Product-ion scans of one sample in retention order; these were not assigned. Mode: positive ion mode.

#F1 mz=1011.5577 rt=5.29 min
{"data": {"496.2731": 100, "478.2633": 50, "480.2770": 32, "497.2710": 27, "460.2495": 24, "462.2640": 15, "126.0199": 13, "887.5511": 12, "353.2419": 11, "481.2781": 11, "482.2811": 10, "479.2668": 10, "499.2893": 9, "498.2871": 9}}

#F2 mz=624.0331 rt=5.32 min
{"data": {"622.0285": 100, "540.0073": 12, "477.9875": 5, "558.0132": 4, "624.0330": 3, "393.9699": 3, "475.9933": 3, "455.9890": 2, "413.9769": 2, "541.0077": 2}}

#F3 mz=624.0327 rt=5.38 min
{"data": {"622.0285": 100, "540.0046": 14, "393.9716": 5, "558.0171": 4, "477.9883": 4, "624.0357": 3, "475.9912": 2, "415.9705": 2, "351.9599": 2, "455.9867": 2}}

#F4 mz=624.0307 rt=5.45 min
{"data": {"622.0289": 100, "540.0043": 12, "477.9882": 5, "475.9916": 4, "558.0173": 3, "624.0300": 3, "393.9708": 2, "455.9870": 2, "413.9774": 2}}

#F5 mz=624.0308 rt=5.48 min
{"data": {"622.0292": 100, "540.0042": 12, "477.9876": 5, "558.0175": 3, "475.9935": 3, "393.9676": 3, "455.9842": 2, "624.0321": 2, "413.9760": 2}}

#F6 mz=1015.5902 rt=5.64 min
{"data": {"462.2642": 100, "480.2756": 51, "463.2684": 35, "498.2863": 29, "337.2505": 20, "481.2791": 15, "464.2691": 15, "319.2395": 12, "516.3005": 12, "499.2860": 12, "338.2526": 8, "500.2802": 5, "465.2789": 4, "482.2752": 4}}

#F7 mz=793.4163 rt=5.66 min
{"data": {"462.2655": 100, "500.2116": 52, "463.2666": 39, "337.2496": 33, "480.2764": 22, "538.2770": 19, "554.2438": 19, "520.2674": 14, "518.2235": 14, "560.2600": 12, "555.2512": 10, "501.2137": 10, "498.2848": 9, "319.2405": 9}}

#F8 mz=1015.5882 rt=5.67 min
{"data": {"462.2646": 100, "480.2736": 42, "498.2857": 30, "463.2687": 27, "337.2494": 20, "481.2825": 14, "499.2863": 13, "516.2905": 11, "464.2696": 10, "482.2794": 8, "319.2408": 8, "538.2792": 7, "338.2557": 6, "517.2960": 6}}

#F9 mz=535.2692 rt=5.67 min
{"data": {"462.2643": 100, "148.0029": 63, "337.2499": 44, "484.2458": 42, "500.2122": 40, "413.2635": 34, "463.2691": 34, "502.2567": 34, "518.2211": 24, "520.2698": 23, "395.2531": 21, "319.2386": 17, "501.2171": 14, "126.0217": 13}}

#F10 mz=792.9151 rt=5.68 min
{"data": {"462.2657": 100, "500.2116": 39, "337.2494": 36, "463.2682": 30, "480.2770": 26, "518.2214": 19, "554.2435": 18, "538.2784": 17, "501.2139": 15, "464.2644": 13, "560.2567": 12, "319.2439": 12, "502.2552": 10, "481.2786": 10}}

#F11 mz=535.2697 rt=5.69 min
{"data": {"462.2652": 100, "148.0031": 80, "484.2452": 66, "500.2094": 55, "413.2655": 54, "337.2507": 52, "502.2550": 46, "395.2538": 42, "520.2672": 39, "518.2232": 31, "319.2418": 30, "463.2677": 29, "208.0622": 22, "126.0220": 19}}

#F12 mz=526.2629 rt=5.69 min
{"data": {"462.2635": 100, "337.2485": 59, "148.0020": 54, "484.2436": 48, "474.2422": 42, "413.2653": 36, "395.2491": 34, "474.7446": 33, "338.2556": 29, "520.2631": 29, "502.2547": 29, "319.2452": 24, "213.1604": 23, "126.0229": 22}}

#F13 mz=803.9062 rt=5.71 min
{"data": {"462.2644": 100, "337.2532": 53, "463.2648": 39, "480.2751": 29, "538.2771": 25, "536.1959": 25, "518.1943": 20, "464.2671": 17, "560.2627": 17, "498.2903": 17, "516.1850": 17, "500.2133": 15, "554.2421": 14, "572.2175": 14}}

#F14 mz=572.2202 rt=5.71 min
{"data": {"554.2440": 100, "516.1845": 93, "534.1961": 68, "517.1895": 44, "552.2051": 40, "536.1959": 39, "570.2138": 35, "462.2644": 24, "555.2459": 23, "556.2329": 19, "535.2002": 17, "553.2083": 17, "217.9524": 15, "429.1910": 15}}

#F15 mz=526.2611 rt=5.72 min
{"data": {"148.0032": 100, "337.2498": 76, "462.2613": 75, "520.2634": 51, "485.2451": 45, "484.2422": 45, "208.0618": 43, "502.2541": 42, "474.2438": 41, "395.2520": 35, "503.2524": 35, "227.1391": 27, "126.0204": 27, "319.2396": 26}}

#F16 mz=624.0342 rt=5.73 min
{"data": {"622.0285": 100, "540.0049": 13, "477.9881": 6, "558.0168": 3, "393.9704": 3, "455.9846": 3, "475.9917": 3, "624.0286": 3, "413.9774": 2}}

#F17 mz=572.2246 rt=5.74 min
{"data": {"516.1844": 100, "554.2415": 82, "534.1921": 44, "517.1904": 35, "570.2067": 28, "552.2060": 21, "514.1676": 18, "355.2609": 17, "518.1803": 16, "337.2487": 15, "563.7368": 14, "555.2419": 14, "535.1939": 13, "536.2125": 13}}

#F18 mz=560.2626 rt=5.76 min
{"data": {"560.2620": 100, "506.2291": 18, "558.2386": 18, "554.2439": 17, "337.2531": 12, "524.2441": 12, "516.1797": 11, "555.2471": 11, "504.2194": 11, "536.2361": 10, "338.2555": 9, "556.2465": 7, "522.2295": 6, "507.2310": 6}}

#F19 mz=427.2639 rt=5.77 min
{"data": {"427.2651": 100, "159.1206": 21, "147.1153": 18, "119.0816": 15, "197.0651": 14, "203.1092": 14, "243.1895": 13, "412.2271": 13, "177.0572": 12, "227.1743": 12, "151.0706": 12, "273.0645": 12, "123.0782": 12, "149.0884": 12}}

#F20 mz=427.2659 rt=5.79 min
{"data": {"427.2601": 100, "159.1163": 12, "135.1210": 12, "350.2397": 10, "247.1141": 10, "136.1014": 9, "145.0697": 9, "226.1197": 9, "229.1171": 9, "331.1394": 9, "160.1261": 9, "223.1487": 9, "91.0557": 9, "284.2567": 9}}

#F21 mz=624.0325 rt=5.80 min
{"data": {"622.0291": 100, "540.0044": 13, "558.0167": 5, "477.9874": 5, "393.9692": 4, "475.9938": 3, "624.0330": 3, "413.9769": 2}}

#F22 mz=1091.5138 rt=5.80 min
{"data": {"1091.5099": 100, "1088.9993": 29, "480.2777": 24, "1089.4871": 21, "560.2608": 20, "1089.0507": 20, "376.2064": 19, "561.2537": 17, "520.1849": 17, "534.2072": 17, "891.6135": 17, "303.1257": 17, "554.1978": 16, "337.2444": 16}}

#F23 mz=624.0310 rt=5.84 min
{"data": {"622.0291": 100, "540.0060": 13, "477.9884": 5, "558.0140": 4, "455.9865": 3, "475.9918": 3, "393.9714": 3, "415.9722": 3, "624.0347": 2, "541.0082": 2}}

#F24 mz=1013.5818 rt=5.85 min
{"data": {"462.2663": 100, "480.2770": 33, "463.2678": 31, "516.2917": 20, "337.2523": 18, "498.2851": 17, "464.2774": 16, "481.2833": 14, "554.2388": 12, "482.2840": 10, "126.0228": 9, "169.1396": 9, "555.2593": 9, "520.2751": 9}}

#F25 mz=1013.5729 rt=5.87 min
{"data": {"462.2670": 100, "480.2791": 56, "481.2781": 43, "498.2896": 28, "463.2628": 22, "464.2854": 22, "482.2752": 18, "129.1029": 12, "538.2773": 11, "556.2258": 11, "798.4040": 11, "516.3028": 11, "337.2470": 10, "338.2533": 10}}

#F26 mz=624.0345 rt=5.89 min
{"data": {"622.0289": 100, "540.0048": 12, "477.9890": 5, "475.9917": 4, "558.0153": 4, "393.9715": 3, "455.9882": 3, "415.9717": 3, "624.0315": 2}}

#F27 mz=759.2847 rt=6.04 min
{"data": {"583.2566": 100, "297.1231": 78, "584.2490": 45, "462.2654": 43, "554.2365": 35, "484.1967": 22, "525.3079": 21, "413.2619": 20, "508.8084": 19, "759.2820": 19, "556.2564": 18, "145.1056": 18, "246.1517": 18, "301.1432": 18}}

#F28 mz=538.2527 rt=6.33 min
{"data": {"538.2506": 100, "536.2310": 44, "520.2386": 33, "148.0040": 24, "502.2411": 19, "413.2660": 16, "484.2463": 16, "395.2557": 13, "485.2554": 13, "522.2723": 10, "536.2963": 10, "503.2254": 9, "233.1887": 9, "521.2422": 9}}

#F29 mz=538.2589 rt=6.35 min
{"data": {"148.0036": 100, "520.2395": 74, "536.2374": 71, "233.1876": 61, "413.2643": 54, "484.2512": 47, "502.2410": 33, "395.2534": 31, "521.2402": 26, "179.0474": 24, "359.2354": 23, "234.1926": 22, "486.2551": 20, "503.2572": 19}}

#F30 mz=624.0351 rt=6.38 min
{"data": {"622.0287": 100, "540.0052": 14, "477.9886": 5, "393.9691": 4, "558.0174": 4, "624.0318": 3, "475.9926": 2, "455.9859": 2, "413.9742": 2, "541.0116": 2}}

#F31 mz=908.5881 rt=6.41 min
{"data": {"464.2823": 100, "465.2849": 29, "482.2920": 13, "500.3035": 12, "466.2834": 9, "483.2989": 6, "501.3073": 5, "339.2684": 5, "126.0211": 3, "502.3121": 2}}

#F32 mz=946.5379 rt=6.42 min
{"data": {"538.2504": 100, "539.2549": 24, "556.2590": 20, "431.2771": 7, "538.7542": 7, "540.2487": 7, "946.5274": 6, "557.2618": 6, "464.2771": 6, "742.3828": 5, "541.2603": 4, "541.3142": 4, "536.2222": 3, "520.2751": 3}}

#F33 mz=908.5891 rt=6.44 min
{"data": {"464.2818": 100, "465.2851": 33, "482.2904": 19, "500.3022": 17, "466.2836": 10, "501.3095": 7, "339.2648": 6, "483.2948": 5, "502.3070": 3, "321.2577": 2, "484.2903": 2, "161.1311": 2, "215.1785": 2}}

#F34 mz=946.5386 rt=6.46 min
{"data": {"538.2501": 100, "539.2563": 42, "556.2581": 21, "540.2490": 12, "946.5388": 9, "541.2602": 7, "557.2598": 7, "554.2576": 7, "538.7456": 6, "464.2767": 6, "522.2776": 5, "195.1165": 5, "365.2207": 5, "523.2693": 5}}

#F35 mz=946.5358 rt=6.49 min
{"data": {"538.2516": 100, "539.2510": 26, "540.2486": 22, "556.2582": 21, "536.2275": 11, "557.2639": 10, "520.2703": 7, "554.2529": 7, "544.2634": 7, "541.2606": 6, "742.8930": 6, "129.1019": 6, "464.2768": 6, "540.5148": 5}}

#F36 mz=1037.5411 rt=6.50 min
{"data": {"965.4975": 100, "538.2610": 98, "522.2820": 39, "465.2992": 34, "539.2639": 33, "520.2599": 33, "1037.5312": 32, "966.4952": 30, "464.2794": 29, "1001.5229": 28, "556.2437": 24, "413.2634": 23, "171.1149": 22, "522.3236": 21}}

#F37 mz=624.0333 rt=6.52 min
{"data": {"622.0289": 100, "540.0056": 13, "477.9890": 6, "558.0153": 4, "393.9696": 3, "475.9944": 3, "624.0320": 3, "415.9705": 3, "455.9877": 2, "541.0118": 2, "413.9755": 2}}

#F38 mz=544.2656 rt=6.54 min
{"data": {"544.2682": 100, "526.2624": 26, "538.2449": 23, "520.2404": 17, "527.2662": 15, "542.2568": 14, "509.2552": 14, "508.2415": 12, "421.1773": 11, "541.4043": 11, "223.9910": 10, "423.2179": 10, "518.1891": 10, "147.1163": 10}}

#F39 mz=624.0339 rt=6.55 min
{"data": {"622.0284": 100, "540.0071": 12, "477.9888": 5, "475.9950": 4, "558.0155": 4, "455.9853": 3, "624.0363": 3, "393.9697": 2}}

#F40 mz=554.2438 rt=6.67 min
{"data": {"554.2444": 100, "536.2368": 24, "511.3017": 14, "538.2468": 14, "429.2302": 12, "512.3020": 12, "445.2206": 10, "522.2975": 9, "355.1584": 9, "446.2198": 8, "482.2865": 7, "524.2712": 7, "483.2704": 7, "502.2866": 7}}

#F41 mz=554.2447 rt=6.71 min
{"data": {"554.2457": 100, "495.3035": 12, "536.2245": 12, "429.2305": 11, "511.2961": 11, "519.2151": 8, "172.0718": 6, "230.1990": 6, "518.2079": 6, "159.1152": 6, "133.1020": 6, "234.0773": 6, "135.1279": 6, "185.1100": 6}}

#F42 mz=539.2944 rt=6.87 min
{"data": {"539.2927": 100, "447.2351": 30, "502.2715": 23, "502.2335": 21, "498.3331": 20, "465.2528": 20, "148.0025": 18, "429.1852": 18, "133.0990": 17, "135.1141": 17, "359.2281": 15, "495.3072": 15, "203.1773": 14, "413.2639": 14}}

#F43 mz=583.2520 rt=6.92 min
{"data": {"583.2538": 100, "343.1279": 84, "553.2037": 26, "495.2032": 21, "251.1136": 19, "566.2180": 19, "297.1221": 18, "344.1287": 17, "563.2570": 17, "539.2399": 17, "253.1255": 15, "213.1607": 15, "540.2556": 15, "523.2496": 14}}

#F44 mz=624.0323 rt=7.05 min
{"data": {"622.0287": 100, "540.0038": 12, "477.9876": 6, "558.0159": 5, "455.9841": 3, "475.9937": 3, "624.0311": 3, "413.9743": 3, "393.9696": 3}}

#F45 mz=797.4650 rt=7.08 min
{"data": {"423.3591": 100, "441.3699": 85, "405.3504": 35, "424.3592": 32, "217.1909": 30, "203.1782": 30, "189.1617": 30, "141.0182": 27, "163.0581": 25, "129.1032": 24, "383.3267": 24, "221.1893": 23, "247.2052": 22, "205.1945": 20}}

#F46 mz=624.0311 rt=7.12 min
{"data": {"622.0287": 100, "540.0057": 12, "558.0171": 5, "393.9697": 5, "477.9890": 4, "475.9913": 4, "624.0353": 3, "413.9727": 3, "541.0054": 3, "415.9701": 2, "455.9849": 2}}

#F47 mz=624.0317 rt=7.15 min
{"data": {"622.0289": 100, "540.0049": 17, "477.9875": 7, "558.0150": 7, "455.9860": 4, "475.9929": 3, "393.9691": 3, "624.0330": 3, "413.9729": 3, "541.0079": 2}}

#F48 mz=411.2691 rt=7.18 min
{"data": {"411.2697": 100, "409.2603": 21, "159.1170": 18, "359.2421": 12, "233.1768": 12, "311.6919": 11, "295.1946": 11, "317.0627": 11, "307.9611": 10, "379.8823": 10, "284.0921": 10, "136.0781": 9, "210.1840": 9, "186.1186": 9}}

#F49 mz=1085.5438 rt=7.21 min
{"data": {"423.3601": 100, "405.3484": 54, "567.4058": 53, "145.0481": 35, "424.3641": 35, "599.3947": 32, "203.1770": 30, "321.0784": 29, "146.0553": 22, "205.1935": 22, "339.0915": 21, "622.0254": 20, "406.3553": 20, "120.0790": 19}}

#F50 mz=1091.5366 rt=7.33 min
{"data": {"1091.5381": 100, "507.1339": 33, "120.0795": 16, "145.0500": 16, "649.3373": 12, "415.1134": 12, "423.3741": 12, "601.6713": 11, "963.4650": 11, "282.1367": 10, "136.0721": 10, "897.1216": 10, "1061.0249": 10, "855.7573": 9}}

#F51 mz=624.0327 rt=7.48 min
{"data": {"622.0283": 100, "540.0046": 13, "477.9877": 6, "558.0145": 4, "393.9738": 3, "455.9863": 3, "475.9925": 3, "415.9707": 2, "624.0323": 2}}

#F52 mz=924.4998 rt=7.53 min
{"data": {"423.3595": 100, "145.0495": 71, "424.3683": 63, "217.1915": 26, "203.1803": 25, "365.3219": 24, "567.4075": 23, "183.0768": 22, "406.3530": 21, "159.0274": 21, "177.1663": 20, "407.3587": 20, "163.0595": 20, "795.2521": 20}}

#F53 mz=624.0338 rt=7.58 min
{"data": {"622.0286": 100, "540.0060": 13, "477.9869": 5, "558.0165": 5, "455.9850": 3, "624.0303": 2, "393.9696": 2}}

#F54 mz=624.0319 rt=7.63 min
{"data": {"622.0291": 100, "540.0058": 14, "477.9895": 6, "558.0139": 5, "475.9917": 4, "455.9893": 4, "393.9691": 4, "541.0062": 3, "624.0353": 3, "413.9747": 2}}

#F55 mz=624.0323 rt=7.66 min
{"data": {"622.0292": 100, "540.0050": 14, "477.9886": 6, "558.0147": 4, "624.0341": 4, "393.9692": 4, "475.9908": 3, "455.9850": 3, "413.9765": 2, "351.9574": 2}}

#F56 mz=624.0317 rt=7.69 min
{"data": {"622.0284": 100, "540.0053": 16, "477.9889": 6, "558.0142": 5, "393.9702": 5, "475.9917": 4, "624.0331": 3, "455.9879": 3, "541.0053": 3, "415.9720": 3, "413.9764": 2}}

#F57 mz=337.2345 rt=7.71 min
{"data": {"337.2330": 100, "163.1472": 15, "259.1412": 11, "120.0283": 10, "177.1023": 10, "204.9628": 10, "257.1172": 10, "224.1369": 9, "107.0898": 9, "234.9948": 9, "335.1317": 9, "250.1411": 8, "95.0600": 8, "143.0469": 8}}

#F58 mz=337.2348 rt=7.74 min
{"data": {"337.2322": 100, "119.0861": 11, "95.0678": 9, "205.0342": 9, "123.0783": 9, "198.1116": 9, "167.0085": 9, "167.0908": 8, "234.1628": 8, "238.0865": 8, "193.1152": 8, "261.1219": 8, "188.0817": 8, "209.0402": 8}}

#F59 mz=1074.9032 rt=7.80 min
{"data": {"376.1871": 100, "230.1117": 92, "275.1355": 72, "504.2417": 51, "470.2619": 44, "270.1429": 42, "342.1948": 41, "287.1323": 37, "258.1102": 35, "242.1487": 34, "342.1665": 33, "325.1877": 33, "358.1716": 33, "640.7999": 32}}

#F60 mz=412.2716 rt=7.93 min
{"data": {"357.2748": 100, "358.2797": 70, "395.2233": 61, "301.2134": 31, "321.2524": 30, "135.1139": 26, "195.1333": 26, "339.2698": 25, "247.1663": 25, "355.2611": 25, "261.1847": 24, "149.1333": 23, "163.1495": 22, "147.1147": 22}}

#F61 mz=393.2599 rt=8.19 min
{"data": {"393.2606": 100, "197.1973": 14, "377.3527": 14, "121.1001": 10, "298.0056": 6, "237.7365": 6, "242.1232": 6, "346.3180": 6, "305.1355": 6, "319.1929": 6, "390.7312": 6, "119.0347": 6, "258.9811": 5, "137.1040": 5}}

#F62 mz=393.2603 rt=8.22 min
{"data": {"393.2592": 100, "197.1964": 9, "144.0956": 8, "319.3117": 7, "337.2079": 6, "373.9670": 6, "153.8968": 5, "207.0366": 5, "291.9893": 5, "179.1476": 5, "131.0663": 5, "191.1812": 5, "217.1826": 5, "125.0022": 5}}

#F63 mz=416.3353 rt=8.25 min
{"data": {"416.3346": 100, "144.1019": 23, "133.0658": 22, "119.0855": 17, "184.0734": 16, "145.0494": 13, "414.3757": 13, "369.7032": 12, "414.3015": 12, "339.2506": 12, "353.3416": 11, "226.9734": 11, "161.1451": 10, "147.1096": 10}}

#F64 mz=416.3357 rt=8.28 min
{"data": {"416.3334": 100, "145.0518": 17, "144.1014": 14, "357.2794": 13, "414.3692": 12, "119.0842": 12, "414.3378": 11, "337.2021": 9, "237.2166": 9, "355.2102": 8, "107.0858": 8, "339.2551": 8, "397.7886": 7, "295.1896": 7}}

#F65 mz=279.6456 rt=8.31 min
{"data": {"184.0715": 100, "124.9993": 98, "162.9459": 76, "166.0638": 44, "118.9191": 43, "181.0261": 41, "136.9314": 35, "198.9670": 35, "112.9886": 31, "240.0970": 31, "264.2684": 26, "98.9825": 25, "180.9586": 25, "192.9582": 24}}

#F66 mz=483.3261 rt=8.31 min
{"data": {"184.0733": 100, "104.1075": 16, "185.0769": 14, "124.9990": 11, "299.2535": 8, "464.3125": 7, "483.3229": 7, "339.2783": 4, "465.3172": 4, "166.0643": 4, "258.1157": 4, "480.3145": 4, "394.2995": 4, "163.0151": 3}}

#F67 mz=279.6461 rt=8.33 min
{"data": {"184.0722": 100, "125.0008": 84, "136.9303": 82, "264.2660": 47, "240.0981": 40, "198.9589": 35, "166.0612": 34, "162.9457": 32, "154.9409": 31, "118.9202": 31, "180.9542": 31, "104.1078": 30, "135.9224": 29, "181.0255": 28}}

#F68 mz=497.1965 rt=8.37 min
{"data": {"184.0720": 100, "313.2716": 44, "479.1805": 32, "495.3072": 31, "343.1907": 26, "441.2328": 23, "457.2307": 23, "185.0781": 22, "314.2722": 16, "361.2672": 16, "104.1065": 16, "455.1910": 16, "311.2587": 15, "125.0007": 15}}

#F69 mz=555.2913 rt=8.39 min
{"data": {"155.0104": 100, "313.2726": 46, "184.0716": 36, "98.9814": 24, "104.1033": 18, "123.1144": 17, "239.2271": 17, "317.0567": 14, "314.2761": 14, "257.2416": 13, "379.2894": 12, "431.1732": 11, "479.1866": 11, "243.0243": 10}}

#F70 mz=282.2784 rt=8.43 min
{"data": {"136.9309": 100, "104.1078": 35, "118.9208": 35, "184.0710": 35, "154.9422": 34, "162.9490": 32, "282.2769": 28, "210.9685": 22, "192.9585": 21, "185.0772": 20, "180.9566": 19, "240.0977": 16, "252.2627": 16, "130.0244": 15}}

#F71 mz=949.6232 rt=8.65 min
{"data": {"496.3399": 100, "497.3431": 24, "184.0730": 19, "104.1071": 9, "478.3289": 5, "498.3455": 3}}

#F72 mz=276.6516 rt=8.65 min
{"data": {"184.0726": 100, "180.9544": 58, "162.9440": 47, "192.9564": 45, "136.9300": 43, "104.1058": 28, "163.0139": 28, "166.0594": 24, "118.9200": 22, "198.9651": 20, "158.0354": 20, "271.9840": 20, "208.0033": 17, "210.9637": 16}}

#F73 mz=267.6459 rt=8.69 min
{"data": {"136.9308": 100, "184.0717": 91, "162.9454": 69, "118.9193": 60, "104.1074": 51, "154.9413": 47, "124.9989": 44, "180.9558": 42, "112.9904": 42, "210.9673": 24, "192.9569": 21, "166.0620": 20, "135.9230": 17, "198.9683": 15}}

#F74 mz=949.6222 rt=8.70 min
{"data": {"496.3383": 100, "497.3418": 27, "184.0730": 25, "104.1068": 10, "498.3459": 5, "478.3288": 4}}

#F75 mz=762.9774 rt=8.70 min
{"data": {"104.1073": 100, "515.3126": 52, "518.3176": 48, "459.2460": 46, "515.8144": 39, "496.3376": 30, "184.0725": 26, "762.9801": 25, "478.3266": 25, "485.7733": 16, "519.3253": 16, "313.2700": 12, "460.2474": 11, "516.8157": 11}}

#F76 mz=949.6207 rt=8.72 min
{"data": {"496.3382": 100, "497.3409": 35, "184.0722": 27, "104.1074": 15, "498.3467": 7, "478.3300": 5, "518.3254": 4, "459.2536": 3, "519.3198": 3, "763.4669": 2, "339.2895": 2, "479.3305": 2}}

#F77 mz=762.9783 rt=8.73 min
{"data": {"104.1070": 100, "518.3211": 65, "496.3394": 58, "515.3136": 50, "459.2451": 46, "762.9767": 33, "184.0753": 32, "313.2769": 28, "515.8134": 25, "516.3105": 19, "478.3297": 19, "339.2872": 17, "486.2755": 17, "519.3194": 15}}

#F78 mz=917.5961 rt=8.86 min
{"data": {"339.2880": 100, "480.3079": 85, "438.2960": 64, "462.2960": 25, "481.3119": 24, "340.2926": 24, "482.3535": 22, "439.2982": 17, "266.2824": 14, "419.2513": 12, "284.2933": 11, "420.2870": 11, "155.0102": 10, "483.3625": 8}}

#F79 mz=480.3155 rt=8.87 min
{"data": {"184.0730": 100, "339.2885": 93, "104.1071": 51, "124.9998": 45, "240.0988": 35, "181.0257": 35, "166.0620": 20, "340.2913": 19, "308.2931": 15, "98.9837": 6, "185.0757": 5, "155.0096": 5, "216.0624": 4, "105.1100": 3}}

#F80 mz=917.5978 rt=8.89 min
{"data": {"480.3428": 100, "339.2877": 40, "481.3445": 35, "438.2967": 31, "340.2924": 12, "482.3567": 12, "104.1071": 10, "462.2981": 10, "266.2792": 9, "544.3330": 8, "284.2943": 5, "439.2999": 5, "419.2507": 4, "545.3431": 4}}

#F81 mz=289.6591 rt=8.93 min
{"data": {"184.0723": 100, "213.9383": 38, "240.1013": 34, "136.9280": 31, "104.1068": 28, "252.9516": 26, "192.9599": 26, "269.3059": 25, "229.1073": 20, "162.9426": 19, "180.9553": 19, "210.9638": 19, "198.9653": 18, "268.9970": 18}}

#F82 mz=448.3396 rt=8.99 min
{"data": {"448.3398": 100, "144.1018": 24, "147.1168": 22, "184.0697": 21, "145.1023": 18, "177.1686": 18, "161.1288": 16, "157.0476": 15, "95.0876": 15, "149.0945": 14, "121.0999": 13, "133.1000": 13, "117.0686": 13, "91.0634": 13}}

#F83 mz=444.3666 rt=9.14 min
{"data": {"444.3669": 100, "367.2846": 11, "144.1026": 10, "145.0505": 8, "163.1527": 7, "192.9519": 6, "286.1287": 6, "104.1305": 6, "229.1946": 6, "235.1107": 6, "319.1876": 6, "150.1400": 6, "343.2060": 5, "155.0842": 5}}

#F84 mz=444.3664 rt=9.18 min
{"data": {"444.3642": 100, "210.9660": 24, "144.1051": 20, "136.9349": 17, "161.1324": 16, "177.0916": 16, "219.1295": 16, "145.0480": 15, "359.1928": 15, "343.2059": 13, "96.0950": 12, "265.2543": 11, "157.1032": 11, "249.0562": 11}}

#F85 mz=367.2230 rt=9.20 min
{"data": {"367.2203": 100, "159.1203": 73, "136.9306": 71, "145.1035": 70, "131.0887": 68, "198.1227": 65, "105.0697": 57, "143.0853": 54, "365.2654": 52, "117.0693": 48, "135.0975": 46, "274.9423": 45, "167.0855": 44, "174.1282": 43}}

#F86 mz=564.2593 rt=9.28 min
{"data": {"184.0735": 100, "477.2244": 82, "459.2188": 78, "468.2201": 34, "495.2383": 33, "210.9663": 29, "534.2449": 29, "192.9551": 25, "535.2527": 22, "468.7209": 22, "460.2250": 21, "512.2314": 20, "459.7237": 19, "125.0023": 18}}

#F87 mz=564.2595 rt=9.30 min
{"data": {"184.0719": 100, "477.2255": 78, "459.2232": 63, "495.2418": 25, "468.2189": 19, "459.7181": 18, "534.2532": 15, "192.9579": 15, "210.9651": 14, "353.0988": 14, "468.7289": 13, "478.2312": 12, "460.2184": 12, "479.2254": 12}}

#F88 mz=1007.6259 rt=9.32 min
{"data": {"482.3235": 100, "341.3045": 84, "464.3119": 23, "483.3251": 22, "342.3070": 21, "184.0724": 19, "421.2700": 12, "524.3683": 11, "310.3067": 8, "526.3093": 8, "465.3123": 6, "216.0630": 6, "484.3296": 5, "343.3102": 5}}

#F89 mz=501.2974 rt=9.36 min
{"data": {"461.2629": 100, "341.3042": 46, "477.2281": 31, "443.2515": 20, "308.9428": 12, "195.0014": 12, "459.2174": 11, "495.2379": 10, "290.9348": 10, "364.9713": 10, "478.2280": 9, "210.9686": 9, "462.2690": 8, "136.9308": 8}}

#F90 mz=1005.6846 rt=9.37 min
{"data": {"524.3705": 100, "525.3737": 24, "184.0728": 15, "104.1073": 6, "482.3228": 6, "341.3039": 6, "506.3589": 4, "526.3754": 4, "464.3123": 2}}

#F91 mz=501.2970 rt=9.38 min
{"data": {"461.2632": 100, "341.3040": 45, "477.2301": 20, "443.2472": 13, "381.2920": 11, "195.0039": 10, "308.9414": 10, "290.9333": 10, "495.2422": 10, "459.2167": 9, "364.9669": 8, "342.3109": 7, "478.2333": 7, "210.9657": 7}}

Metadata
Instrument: maXis
Preparation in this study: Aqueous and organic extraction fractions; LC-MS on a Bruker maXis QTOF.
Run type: pooled QC
Dataset: Mouse dataset
Tags: Mouse
